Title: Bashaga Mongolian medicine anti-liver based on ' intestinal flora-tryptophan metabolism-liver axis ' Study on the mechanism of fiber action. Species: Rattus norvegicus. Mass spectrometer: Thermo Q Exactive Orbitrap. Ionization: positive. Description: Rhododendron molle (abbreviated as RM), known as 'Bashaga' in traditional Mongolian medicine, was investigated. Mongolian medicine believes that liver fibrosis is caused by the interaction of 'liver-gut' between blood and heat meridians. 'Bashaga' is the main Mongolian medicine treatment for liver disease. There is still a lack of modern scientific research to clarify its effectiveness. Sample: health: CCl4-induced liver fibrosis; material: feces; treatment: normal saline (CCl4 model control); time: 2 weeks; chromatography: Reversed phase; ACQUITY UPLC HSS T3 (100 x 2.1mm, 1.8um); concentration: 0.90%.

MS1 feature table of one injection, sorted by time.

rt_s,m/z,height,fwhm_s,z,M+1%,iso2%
124,108.959,2.7e5,30,-,-,-
124,153.956,2.5e5,21,-,-,-
124,166.050,2.4e5,15,-,-,-
124,281.876,2.3e5,25,-,-,-
124,361.078,2.3e5,13,-,-,-
124,177.957,2.2e5,27,-,-,-
124,163.940,2.2e5,23,-,-,-
124,212.113,2.1e5,21,-,-,-
124,259.986,2.1e5,13,-,-,-
124,187.964,2.0e5,47,-,-,-
124,146.938,2.0e5,23,-,-,-
124,242.892,1.9e5,30,-,-,-
124,159.976,1.9e5,40,-,-,-
124,202.108,1.8e5,19,-,-,-
124,277.103,1.7e5,8,-,-,-
124,121.029,1.5e5,49,-,-,-
124,116.948,1.5e5,17,-,-,-
124,218.868,1.5e5,31,-,-,-
124,115.076,1.5e5,40,-,-,-
124,251.021,1.3e5,13,-,-,-
124,113.060,1.3e5,38,-,-,-
124,117.935,1.2e5,36,-,-,-
124,335.145,1.1e5,19,-,-,-
124,220.884,1.1e5,38,-,-,-
124,129.066,9.5e4,23,-,-,-
126,231.171,1.8e6,9,-,-,-
126,216.207,1.5e6,15,-,-,-
126,189.124,1.0e6,13,-,-,-
126,219.134,8.2e5,13,-,-,-
126,169.990,7.2e5,11,-,-,-
126,217.130,7.0e5,11,-,-,-
126,220.118,6.3e5,13,-,-,-
126,303.957,6.0e5,9,-,-,-
126,176.092,5.7e5,11,-,-,-
126,154.087,5.4e5,13,-,-,-
126,137.059,5.4e5,13,-,-,-
126,233.113,5.2e5,11,-,-,-
126,241.975,5.0e5,11,-,-,-
126,266.160,4.8e5,11,-,-,-
126,146.093,4.6e5,11,-,-,-
126,173.092,4.5e5,11,-,-,-
126,280.139,4.4e5,11,-,-,-
126,230.114,4.1e5,21,-,-,-
126,157.097,4.0e5,11,-,-,-
126,289.139,4.0e5,13,-,-,-
126,244.093,3.7e5,19,-,-,-
126,288.144,3.7e5,30,-,-,-
126,203.996,3.4e5,17,-,-,-
126,203.103,3.0e5,11,-,-,-
126,320.145,2.9e5,15,-,-,-
126,301.151,2.9e5,13,-,-,-
126,159.113,2.8e5,15,-,-,-
126,239.139,2.7e5,11,-,-,-
126,201.074,2.5e5,29,-,-,-
126,204.044,2.3e5,11,-,-,-
126,250.129,2.0e5,11,-,-,-
126,469.064,1.9e5,11,-,-,-
126,276.156,1.9e5,15,-,-,-
126,215.103,1.8e5,17,-,-,-
126,153.055,1.7e5,44,-,-,-
126,246.061,1.6e5,15,-,-,-
126,200.092,1.5e5,15,-,-,-
126,153.103,1.4e5,11,-,-,-
126,277.021,1.4e5,15,-,-,-
126,180.077,1.3e5,8,-,-,-
126,146.974,1.2e5,11,-,-,-
126,164.071,1.2e5,19,-,-,-
126,144.138,1.1e5,36,-,-,-
126,248.113,1.1e5,17,-,-,-
126,183.077,9.2e4,9,-,-,-
128,104.071,1.1e6,9,-,-,-
128,112.051,9.1e5,11,-,-,-
128,146.118,7.8e5,13,-,-,-
128,152.071,6.7e5,15,-,-,-
128,146.154,6.3e5,13,-,-,-
128,201.124,5.3e5,13,-,-,-
128,160.097,5.1e5,11,-,-,-
128,204.123,5.0e5,15,-,-,-
128,174.113,4.7e5,21,-,-,-
128,258.109,4.6e5,13,-,-,-
128,154.050,4.3e5,11,-,-,-
128,209.056,3.6e5,6,-,-,-
128,203.114,3.3e5,13,-,-,-
128,158.118,3.3e5,15,-,-,-
128,222.088,2.9e5,15,-,-,-
128,210.076,2.8e5,11,-,-,-
128,285.145,2.7e5,11,-,-,-
128,182.081,2.4e5,15,-,-,-
128,115.051,2.3e5,11,-,-,-
128,273.145,1.8e5,13,-,-,-
128,155.045,1.7e5,9,-,-,-
128,192.123,1.7e5,11,-,-,-
128,256.082,1.6e5,15,-,-,-
128,232.118,1.5e5,23,-,-,-
128,232.003,1.5e5,11,-,-,-
128,285.156,1.3e5,13,-,-,-
128,261.156,1.2e5,9,-,-,-
128,257.125,1.2e5,15,-,-,-
128,224.114,1.2e5,15,-,-,-
128,272.124,9.5e4,13,-,-,-
130,245.150,1.2e6,13,-,-,-
130,264.144,1.0e6,15,-,-,-
130,230.970,9.9e5,11,-,-,-
130,184.965,9.8e5,11,-,-,-
130,225.991,9.7e5,11,-,-,-
130,202.975,8.8e5,15,-,-,-
130,307.150,6.9e5,19,-,-,-
130,192.160,6.8e5,13,-,-,-
130,241.130,3.4e5,15,-,-,-
130,229.962,2.7e5,11,-,-,-
130,253.986,2.5e5,11,-,-,-
130,190.964,1.8e5,11,-,-,-
130,210.964,1.6e5,6,-,-,-
130,252.171,1.3e5,9,-,-,-
130,185.985,1.3e5,19,-,-,-
130,307.096,1.2e5,9,-,-,-
132,203.139,1.5e6,15,1,9,-
132,238.155,1.5e6,11,1,11,-
132,246.134,1.1e6,15,1,11,-
132,154.061,6.0e5,13,-,-,-
132,207.981,4.0e5,9,-,-,-
132,353.207,3.5e5,11,-,-,-
132,156.102,2.0e5,21,-,-,-
132,315.155,2.0e5,11,-,-,-
132,242.994,1.6e5,9,-,-,-
132,125.071,1.4e5,17,-,-,-
132,263.124,1.4e5,32,-,-,-
132,306.155,1.1e5,19,-,-,-
132,249.006,1.1e5,15,-,-,-
134,104.053,9.4e5,10,-,-,-
134,265.001,3.4e5,19,-,-,-
134,282.119,2.4e5,13,-,-,-
134,127.051,2.4e5,13,-,-,-
134,298.104,1.8e5,10,-,-,-
134,141.091,1.6e5,11,-,-,-
134,219.175,1.5e5,47,-,-,-
134,125.096,1.5e5,15,-,-,-
134,221.154,1.3e5,8,-,-,-
134,262.140,1.2e5,13,-,-,-
134,153.091,1.2e5,44,-,-,-
134,256.093,9.4e4,11,-,-,-
137,277.140,1.7e6,15,1,16,-
137,150.055,9.2e5,15,1,13,-
137,121.040,8.6e5,11,-,-,-
137,244.986,6.0e5,11,-,-,-
137,145.061,4.0e5,11,-,-,-
137,125.037,3.4e5,8,-,-,-
137,206.139,2.7e5,21,-,-,-
137,189.160,2.0e5,19,-,-,-
137,308.900,1.6e5,40,-,-,-
137,109.077,1.5e5,13,-,-,-
137,249.983,1.5e5,8,-,-,-
137,372.187,1.3e5,8,-,-,-
137,134.045,1.1e5,11,-,-,-
137,337.160,1.0e5,17,-,-,-
137,151.076,9.6e4,38,-,-,-
137,238.119,9.3e4,13,-,-,-
139,274.103,1.9e6,13,1,13,-
139,148.977,1.9e6,46,-,-,-
139,143.959,1.8e6,11,-,-,-
139,264.873,1.6e6,8,-,-,-
139,111.969,1.5e6,68,-,-,-
139,126.972,1.2e6,23,-,-,-
139,276.897,1.1e6,11,-,-,-
139,140.951,1.1e6,57,-,-,-
139,131.930,1.1e6,15,-,-,-
139,287.889,1.0e6,11,-,-,-
139,184.986,9.9e5,59,-,-,-
139,149.941,8.9e5,17,-,-,-
139,176.960,8.8e5,13,-,-,-
139,163.965,8.3e5,53,-,-,-
139,223.989,7.7e5,59,-,-,-
139,146.962,7.5e5,19,-,-,-
139,116.972,6.5e5,51,-,-,-
139,158.949,6.4e5,11,-,-,-
139,246.862,6.0e5,8,-,-,-
139,154.967,5.7e5,74,-,-,-
139,125.987,5.7e5,59,-,-,-
139,241.884,5.6e5,11,-,-,-
139,140.996,5.5e5,55,-,-,-
139,305.900,5.5e5,8,-,-,-
139,100.932,5.0e5,15,-,-,-
139,176.972,4.9e5,46,-,-,-
139,282.884,4.9e5,8,-,-,-
139,186.981,4.9e5,19,-,-,-
139,259.894,4.2e5,8,-,-,-
139,143.963,3.5e5,8,-,-,-
139,122.060,3.3e5,119,-,-,-
139,124.044,3.2e5,8,-,-,-
139,151.938,3.1e5,44,-,-,-
139,139.982,2.8e5,34,-,-,-
139,236.878,2.7e5,8,-,-,-
139,178.960,2.6e5,11,-,-,-
139,314.110,2.5e5,15,-,-,-
139,202.951,2.4e5,38,-,-,-
139,201.976,2.4e5,11,-,-,-
139,129.979,2.3e5,13,-,-,-
139,185.949,2.3e5,17,-,-,-
139,253.881,2.1e5,8,-,-,-
139,138.480,1.9e5,19,-,-,-
